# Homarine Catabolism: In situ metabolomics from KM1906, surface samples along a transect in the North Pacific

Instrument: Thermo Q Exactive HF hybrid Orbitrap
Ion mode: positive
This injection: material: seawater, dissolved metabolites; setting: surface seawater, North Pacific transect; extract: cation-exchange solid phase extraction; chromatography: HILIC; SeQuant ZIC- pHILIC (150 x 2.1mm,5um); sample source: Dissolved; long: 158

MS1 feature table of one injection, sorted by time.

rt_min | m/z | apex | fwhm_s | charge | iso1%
21.31 | 412.889 | 2.1e4 | 53 | - | -
21.32 | 214.906 | 1.7e4 | 21 | - | -
21.34 | 124.041 | 1.7e4 | 12 | - | -
21.34 | 178.036 | 1.5e4 | 16 | - | -
21.34 | 130.933 | 1.4e4 | 14 | - | -
21.35 | 170.118 | 1.7e4 | 17 | - | -
21.37 | 336.326 | 1.6e4 | 8 | - | -
21.37 | 440.906 | 1.4e4 | 20 | - | -
21.37 | 227.201 | 1.4e4 | 17 | - | -
21.39 | 143.011 | 1.6e4 | 33 | - | -
21.39 | 166.065 | 1.4e4 | 27 | - | -
21.40 | 209.154 | 1.8e4 | 12 | - | -
21.40 | 109.077 | 1.7e4 | 29 | - | -
21.40 | 150.092 | 1.7e4 | 46 | - | -
21.46 | 103.087 | 2.2e4 | 14 | - | -
21.46 | 398.914 | 1.7e4 | 13 | - | -
21.46 | 156.138 | 1.7e4 | 26 | - | -
21.46 | 204.913 | 1.6e4 | 12 | - | -
21.48 | 492.324 | 2.0e4 | 25 | - | -
21.49 | 421.874 | 1.5e4 | 7 | - | -
21.54 | 233.968 | 1.9e4 | 18 | - | -
21.54 | 156.991 | 1.5e4 | 18 | - | -
21.57 | 124.041 | 1.9e4 | 11 | - | -
21.57 | 104.108 | 1.7e4 | 18 | - | -
21.57 | 82.014 | 1.6e4 | 11 | - | -
21.59 | 238.898 | 1.5e4 | 34 | - | -
21.59 | 182.027 | 1.4e4 | 17 | - | -
21.59 | 208.939 | 1.4e4 | 30 | - | -
21.60 | 105.070 | 1.4e4 | 19 | - | -
21.62 | 178.986 | 2.1e4 | 21 | - | -
21.62 | 178.123 | 1.9e4 | 44 | - | -
21.68 | 213.078 | 1.6e4 | 21 | - | -
21.71 | 75.094 | 1.4e4 | 21 | - | -
21.73 | 178.986 | 1.9e4 | 11 | - | -
21.76 | 193.002 | 1.6e4 | 25 | - | -
21.76 | 111.040 | 1.5e4 | 15 | - | -
21.77 | 231.159 | 1.8e4 | 28 | - | -
21.79 | 124.041 | 2.1e4 | 20 | - | -
21.79 | 220.051 | 1.5e4 | 9 | - | -
21.79 | 204.913 | 1.4e4 | 15 | - | -
21.80 | 77.039 | 5.2e4 | 33 | - | -
21.80 | 373.946 | 1.4e4 | 10 | - | -
21.84 | 311.945 | 2.2e4 | 13 | - | -
21.84 | 266.915 | 1.5e4 | 12 | - | -
21.84 | 358.878 | 1.4e4 | 9 | - | -
21.85 | 166.065 | 1.6e4 | 11 | - | -
21.87 | 184.133 | 1.4e4 | 8 | - | -
21.88 | 496.872 | 1.9e4 | 22 | - | -
21.88 | 294.973 | 1.6e4 | 6 | - | -
21.91 | 301.885 | 1.7e4 | 13 | - | -
21.93 | 230.175 | 1.6e4 | 11 | - | -
